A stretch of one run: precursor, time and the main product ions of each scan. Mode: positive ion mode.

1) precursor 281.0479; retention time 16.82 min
strong (>30%): 263.1833
medium (5-30%): 281.0446 264.2639 249.0012 245.2403 235.1700 151.1606
weak (<5%): 253.7258 253.1073 250.2339 209.1779 195.1632 191.0341 155.0543 147.0884

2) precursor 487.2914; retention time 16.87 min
strong (>30%): 375.1671
medium (5-30%): 431.2283 319.1051

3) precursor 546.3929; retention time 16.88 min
strong (>30%): 403.2274 291.2279 247.2021 184.0707 165.0886 133.0842
medium (5-30%): 529.3647 485.1965 459.2426 339.2852 335.2535 315.1755 221.1355 209.1142 207.9949 186.0750 185.0741 177.1096 167.9773 147.0785 121.0632 105.1090 104.1057
weak (<5%): 528.3260 503.2069 441.2323 359.2017 273.2172 253.1391 211.1286 191.1041 185.9881 167.1046 149.0938 131.0685 100.1110

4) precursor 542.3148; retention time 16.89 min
strong (>30%): 483.2417 104.1058
medium (5-30%): 542.3138 146.9798
weak (<5%): 337.2695

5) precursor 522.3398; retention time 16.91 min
strong (>30%): 185.0743 184.0708 104.1058
medium (5-30%): 522.3387 504.3281 186.0750 167.9775 105.1089
weak (<5%): 479.2062 461.1979 185.9877

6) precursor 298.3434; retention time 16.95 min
strong (>30%): 281.1873 280.2619 220.1451
medium (5-30%): 282.1379 270.3227 263.2552 262.2164 256.1051 253.2375 219.2208 199.0423 195.1774
weak (<5%): 266.2884 239.9247 238.1803 206.1607 205.0465 196.0276 192.1685 156.0148 145.1495

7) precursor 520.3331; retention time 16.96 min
strong (>30%): 184.0708 104.1058
medium (5-30%): 520.3322 502.3221
weak (<5%): 337.2694 258.1069

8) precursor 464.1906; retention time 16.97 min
strong (>30%): 405.2343 270.2389
medium (5-30%): 408.1017 257.0302 242.1703 171.1358 163.0132
weak (<5%): 368.0666 352.0448 258.0362 229.0596 194.0646 176.9896 162.1410 124.9982 113.9245 95.9460 95.0844

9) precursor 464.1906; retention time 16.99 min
strong (>30%): 447.1843 446.5409 408.1299 270.2399
medium (5-30%): 445.5245 434.3150 433.2517 429.1290 423.4191 419.9410 409.1161 407.3167 405.0037 404.2064 403.3323 387.4215 351.2858 315.1995 258.0158 257.0250 242.1826 195.1667 171.0830
weak (<5%): 447.8268 431.9964 402.3145 386.1936 354.8972 340.1692 332.3442 331.2065 328.3035 224.0867 217.8317 196.1703 154.8691

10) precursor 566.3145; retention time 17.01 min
strong (>30%): 507.2406 104.1058
medium (5-30%): 146.9797
weak (<5%): 566.3137 425.1882 383.2510 361.2689

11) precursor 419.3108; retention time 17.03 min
strong (>30%): 149.0214
medium (5-30%): 376.0316 361.3595 360.8341 355.1933 207.0751 136.0819 135.0785 133.0842 117.0684

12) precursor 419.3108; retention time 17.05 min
strong (>30%): 410.8303 275.1494 127.0107
medium (5-30%): 401.3840 293.0941 148.9651 85.0677
weak (<5%): 402.2750 383.3349 375.3938 363.2118 359.1387 345.2705 327.1300 319.1963 318.1636 297.1415

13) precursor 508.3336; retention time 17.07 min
strong (>30%): 490.3818 184.0334
medium (5-30%): 491.4243
weak (<5%): 447.2650

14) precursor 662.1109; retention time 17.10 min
strong (>30%): 198.1095 170.1152
medium (5-30%): 547.0476
weak (<5%): 483.2417

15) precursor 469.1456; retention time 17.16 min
strong (>30%): 469.1449 184.0708 104.1058
medium (5-30%): 375.1380 185.0746 124.9983 105.1091
weak (<5%): 435.1895 355.8662 307.1586 284.2882 254.8547 216.9873 158.8506 149.1459 105.0332 95.0845

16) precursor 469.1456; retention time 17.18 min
strong (>30%): 451.2853 450.3505
medium (5-30%): 452.4336 439.3276 438.7063 437.8125 433.3149 425.1380 419.2745 411.3664 409.1234 405.2835 396.9881 396.3763 391.2711 385.3307 375.1377 353.1353 340.0468 339.3523 325.1274 303.0631 296.0916 283.1246 281.1558 269.1899 239.0839 197.0847 185.0117 184.1250 151.0127
weak (<5%): 368.1024 337.1774 312.1068 187.9760 177.1690

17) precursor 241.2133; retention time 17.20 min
strong (>30%): 223.1509 209.1696
medium (5-30%): 205.2175 195.2320 191.2006 125.0724
weak (<5%): 181.0594 171.2209 157.1740 149.1756 143.1043 141.1376 139.1241

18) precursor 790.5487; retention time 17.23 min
strong (>30%): 773.6249 605.5354
weak (<5%): 780.8330 772.7555 747.7197 731.6958 692.6802 627.5275 591.3690 573.4014 530.5201

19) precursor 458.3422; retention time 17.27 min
strong (>30%): 315.1765 291.2284 247.2024 209.1147 165.0889 133.0844 121.0634
medium (5-30%): 441.3149 271.1509 227.1247 177.1098 147.0785
weak (<5%): 335.2506 191.1033 149.0941

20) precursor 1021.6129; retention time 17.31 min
strong (>30%): 1003.1726 977.3149 960.5525 520.3081
medium (5-30%): 1012.8668 995.4771 989.4281 971.4109 963.1931 958.4172 944.7953 937.2322 936.3278 933.3503 917.5709 900.4352 890.5261 859.4143 796.5714 759.3279 757.5630 749.1619 739.8209 724.6176 708.4312 574.6470 543.4622 522.8478 519.1364 279.2256
weak (<5%): 978.4980 925.1970 841.3284 660.4246 597.1271 400.1445

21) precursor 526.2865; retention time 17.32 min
strong (>30%): 483.2321 385.2689
medium (5-30%): 482.2295 465.2234 327.1972 177.1094 133.0843
weak (<5%): 509.4016 464.2198 363.2756 354.2751 181.0240 131.0840 119.0840 104.1057 93.0685

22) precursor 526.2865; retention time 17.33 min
strong (>30%): 509.4212 508.2919 385.2580
medium (5-30%): 483.2712 465.2621
weak (<5%): 482.1696 464.3134 341.3826

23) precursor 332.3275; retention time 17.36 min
strong (>30%): 332.3269 119.0841
medium (5-30%): 212.2344 136.1103
weak (<5%): 290.2440 240.2652 214.2500 91.0532

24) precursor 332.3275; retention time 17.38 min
strong (>30%): 212.2045 119.0454
medium (5-30%): 315.2277 314.2068 297.1443 290.2404 214.2115 136.1127
weak (<5%): 305.1552 287.1880 269.1475 258.2719 254.1457 211.1053 191.1364 189.1613

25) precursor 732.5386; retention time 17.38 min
strong (>30%): 184.0708 133.0843
medium (5-30%): 191.1403 177.1098 135.0786 117.0896 97.1000
weak (<5%): 221.1354 175.0946 169.1927 149.0944 131.0689 113.1312 111.1155 99.1156

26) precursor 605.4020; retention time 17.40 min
strong (>30%): 267.2646 265.2491 247.2389 135.1150 123.1153 121.0996 111.1156 109.0998 97.1001 95.0844
medium (5-30%): 547.2502 509.0784 486.1974 306.2481 305.2409 249.2536 202.0809 165.1613 163.1464 153.1243 151.1457 149.1307 137.1307 133.0847 125.1310 107.0843 104.1057 93.0691
weak (<5%): 318.9861 285.7328 249.8573 227.0448 127.1128

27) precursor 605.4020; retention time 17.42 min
strong (>30%): 588.3554 547.3984
medium (5-30%): 587.2966 562.6245 546.4788 544.8436 540.7822 531.5201 265.2461
weak (<5%): 589.5063 586.4686 575.4670 573.3726 570.5608 569.1422 557.1938 549.2811 545.4728 543.5612 542.6610 523.3195 516.2211 510.0886 507.4249 470.5227 463.3222 461.4124 444.6724 442.2894 441.3272 378.2271 347.1917 323.2788 322.2463 285.3338 279.0768

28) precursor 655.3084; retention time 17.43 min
strong (>30%): 543.1830 487.1214 369.1777 363.1674 313.1157 307.1056 181.0236
medium (5-30%): 599.2449 331.1263 283.1057 257.0535 251.0433 231.0747 227.0434 175.0130
weak (<5%): 655.3090 517.3434 431.0623 239.0430 147.1147

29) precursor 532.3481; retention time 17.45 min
strong (>30%): 431.2284 375.1668
medium (5-30%): 487.2896 184.0706 104.1057
weak (<5%): 532.3414 319.1060

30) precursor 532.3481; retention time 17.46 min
strong (>30%): 487.2843
medium (5-30%): 515.3992 514.4296 431.2586
weak (<5%): 501.6913 474.2496

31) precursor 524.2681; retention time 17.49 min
strong (>30%): 506.2615 481.2556 463.2588
medium (5-30%): 339.2848
weak (<5%): 401.2731

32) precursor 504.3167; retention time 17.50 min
strong (>30%): 487.2877 486.2594
medium (5-30%): 363.2608
weak (<5%): 484.2894 461.2923 443.2231 362.2506 361.2647

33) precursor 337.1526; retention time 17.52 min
strong (>30%): 319.3388
medium (5-30%): 320.2610 301.2530 281.1616 277.0897 263.1591 259.1238 249.1760 203.0717 175.1440 163.1102
weak (<5%): 321.1834 309.3180 295.1421 294.1962 293.2070 283.2232 279.1247 266.2271 253.1438 233.0695 212.2374 207.1584 193.0295 167.1463 161.1783 157.1613 151.1812 147.8120 145.1312 135.1490 125.1051 121.0891

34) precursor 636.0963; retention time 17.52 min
strong (>30%): 573.0644 473.3025 184.0713 133.0845
medium (5-30%): 536.2756 517.0423 486.1990 299.8231

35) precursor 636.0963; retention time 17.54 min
strong (>30%): 619.1626 618.4440 601.0538
medium (5-30%): 591.0911 576.4236 575.3710 473.4023
weak (<5%): 627.4697 617.5181 605.3212 603.9447 602.0217 599.0867 593.3734 592.6909 580.3452 573.2592 551.2333 549.7222 544.2817 536.2678 492.6021 491.4959 462.4812 461.2853 421.3332 418.2108 336.0906 302.3692 283.3304 273.1292 255.1410 202.2004 184.0570

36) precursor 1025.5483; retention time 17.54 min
strong (>30%): 481.2256 463.2044 274.9523
medium (5-30%): 1007.2053 700.5642 621.9019 561.1772 547.2499 546.2529 543.1695 522.2568 487.1987 486.1996 485.2006 481.1529 383.2538 330.9812 310.8363 292.9619 261.9648 236.9365 194.9923 167.9778 106.1455
weak (<5%): 545.8984 283.8345

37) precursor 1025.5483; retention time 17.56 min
strong (>30%): 964.5393 903.4547 524.3011
medium (5-30%): 1007.5272 586.1613 547.3431 481.3150
weak (<5%): 1008.2582 982.4784 963.3890 921.2041 647.3566 548.1599 546.3231 523.2280 522.4695 502.3411 463.2258

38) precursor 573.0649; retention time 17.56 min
strong (>30%): 184.0709 109.0635
medium (5-30%): 573.0638 529.2184 517.0388 511.2116 186.0746 185.9871 185.0748 167.9774 133.0839 127.0738 105.1088 104.1056
weak (<5%): 554.3410 419.4781 339.7118 264.3017 251.1370 211.7794 182.1660 152.0347 98.9820

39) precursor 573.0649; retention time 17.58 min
strong (>30%): 555.4897 554.3942
medium (5-30%): 563.9562 556.4618 541.7720 515.2510 514.3066 513.2527 511.3115 499.2662 485.3546 428.3622 427.5005 383.4356 291.2270 261.0432 184.0686
weak (<5%): 564.8451 547.1567 545.3658 528.3889 517.1974 512.2211 510.3021 508.3483 496.5082 494.7086 468.2753 463.2770 447.2903 440.3396 429.2288 425.1895 423.2947 387.3060 290.0884

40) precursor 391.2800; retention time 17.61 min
strong (>30%): 149.0215
medium (5-30%): 335.0403 223.0489 179.0441 167.0317 161.0342
weak (<5%): 241.0602

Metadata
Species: Homo sapiens
MS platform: LTQ Orbitrap Velos
Preparation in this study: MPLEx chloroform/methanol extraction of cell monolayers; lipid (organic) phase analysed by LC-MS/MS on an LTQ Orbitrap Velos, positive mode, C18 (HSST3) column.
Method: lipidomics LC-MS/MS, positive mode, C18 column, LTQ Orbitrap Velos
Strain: Calu-3
Material: cultured lung cells, lipid extract
Treatment: pandemic H1N1 influenza virus (Cal04)
Time: 7 h
Extract: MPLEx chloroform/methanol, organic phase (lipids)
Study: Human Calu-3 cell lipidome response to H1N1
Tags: omics, lipidomics, H7N9
MassIVE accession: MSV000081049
